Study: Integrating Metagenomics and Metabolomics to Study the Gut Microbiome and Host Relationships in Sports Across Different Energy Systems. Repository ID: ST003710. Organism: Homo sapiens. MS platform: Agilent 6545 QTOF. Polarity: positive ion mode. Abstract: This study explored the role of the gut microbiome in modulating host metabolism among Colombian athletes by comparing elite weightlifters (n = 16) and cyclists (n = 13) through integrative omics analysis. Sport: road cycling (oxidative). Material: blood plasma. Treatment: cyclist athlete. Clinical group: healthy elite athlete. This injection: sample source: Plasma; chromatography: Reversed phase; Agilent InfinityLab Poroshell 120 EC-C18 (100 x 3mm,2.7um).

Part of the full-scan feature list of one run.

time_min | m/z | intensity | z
12.69 | 630.480 | 2.5e4 | 1
12.72 | 586.453 | 2.7e4 | 1
12.74 | 118.086 | 1.1e4 | -
12.77 | 542.427 | 2.7e4 | 1
12.79 | 498.401 | 2.5e4 | 1
12.81 | 339.196 | 1.7e4 | 1
12.82 | 430.390 | 7.7e4 | 1
12.82 | 454.374 | 1.9e4 | 1
12.84 | 410.348 | 1.0e4 | 1
12.84 | 393.322 | 9.5e3 | 1
12.86 | 428.374 | 1.0e5 | 1
12.86 | 349.295 | 1.2e4 | 1
12.87 | 854.585 | 1.0e4 | 1
12.90 | 360.363 | 3.1e4 | 1
12.90 | 810.558 | 2.1e4 | 1
12.92 | 562.328 | 1.7e4 | 1
12.92 | 125.000 | 1.0e4 | -
12.92 | 1047.737 | 1.0e4 | -
12.94 | 524.373 | 8.4e5 | 1
12.94 | 184.074 | 9.4e4 | 1
12.94 | 546.354 | 7.0e4 | 1
12.94 | 766.532 | 3.2e4 | 1
12.99 | 722.506 | 3.3e4 | 1
13.02 | 678.479 | 4.1e4 | 1
13.04 | 454.389 | 9.6e3 | -
13.04 | 312.363 | 8.5e3 | 1
13.07 | 634.453 | 4.3e4 | 1
13.07 | 400.379 | 1.2e4 | 1
13.10 | 590.427 | 3.8e4 | 1
13.14 | 482.325 | 8.4e4 | 1
13.14 | 338.342 | 1.1e4 | -
13.14 | 341.306 | 1.1e4 | 1
13.14 | 547.402 | 1.0e4 | 1
13.14 | 619.492 | 9.2e3 | 1
13.15 | 360.290 | 1.1e4 | -
13.17 | 502.374 | 2.0e4 | 1
13.19 | 458.348 | 9.0e3 | 1
13.20 | 546.400 | 3.3e4 | -
13.22 | 546.354 | 1.9e5 | 1
13.22 | 552.331 | 1.8e4 | 2
13.22 | 626.297 | 8.7e3 | 1
13.24 | 524.380 | 1.5e6 | -
13.24 | 525.377 | 1.2e6 | 1
13.24 | 1047.738 | 7.0e5 | 1
13.24 | 524.492 | 2.2e5 | -
13.24 | 1069.719 | 7.1e4 | 1
13.24 | 184.073 | 5.7e4 | 1
13.24 | 104.107 | 5.3e4 | 1
13.24 | 562.328 | 4.3e4 | 1
13.24 | 526.424 | 2.6e4 | -
13.24 | 1058.720 | 1.9e4 | 2
13.24 | 506.361 | 1.7e4 | 1
13.24 | 814.013 | 1.2e4 | 2
13.24 | 1074.194 | 9.7e3 | 2
13.27 | 646.279 | 8.9e3 | 1
13.30 | 257.191 | 1.7e4 | 1
13.52 | 185.118 | 4.3e4 | 1
13.52 | 139.112 | 3.4e4 | 1
13.52 | 550.388 | 3.3e4 | 1
13.52 | 309.204 | 1.4e4 | 1
13.52 | 121.101 | 1.3e4 | -
13.60 | 466.330 | 1.2e4 | 1
13.61 | 111.117 | 2.8e4 | 1
13.61 | 69.070 | 1.4e4 | -
13.68 | 510.393 | 2.7e4 | 1
13.70 | 508.377 | 1.8e4 | 1
13.76 | 336.327 | 1.3e4 | 1
13.88 | 75.945 | 1.2e4 | -
13.90 | 485.290 | 1.4e4 | 1
13.90 | 805.556 | 1.3e4 | -
13.90 | 300.290 | 9.3e3 | -
13.98 | 619.492 | 1.4e4 | -
14.01 | 804.553 | 2.4e4 | -
14.04 | 538.388 | 1.4e4 | 1
14.06 | 485.293 | 1.3e6 | 1
14.06 | 133.101 | 3.3e5 | 1
14.06 | 507.273 | 3.2e5 | 1
14.06 | 502.318 | 2.8e5 | 1
14.06 | 523.247 | 2.2e5 | 1
14.06 | 189.112 | 1.9e5 | 1
14.06 | 337.202 | 1.6e5 | 1
14.06 | 986.601 | 1.6e5 | 1
14.06 | 149.096 | 1.5e5 | 1
14.06 | 171.102 | 1.3e5 | 1
14.06 | 991.556 | 1.0e5 | 1
14.06 | 127.075 | 4.5e4 | 1
14.06 | 530.349 | 4.4e4 | 1
14.06 | 104.062 | 3.9e4 | -
14.06 | 153.091 | 3.9e4 | 1
14.06 | 1007.530 | 3.5e4 | 1
14.06 | 351.181 | 3.0e4 | 1
14.06 | 111.080 | 3.0e4 | -
14.06 | 319.191 | 2.2e4 | 1
14.06 | 105.070 | 2.1e4 | -
14.06 | 85.065 | 2.1e4 | -
14.06 | 516.333 | 2.1e4 | 1
14.06 | 467.280 | 1.8e4 | 1
14.06 | 103.054 | 1.3e4 | -
14.06 | 586.375 | 1.2e4 | -
14.06 | 125.096 | 1.1e4 | -
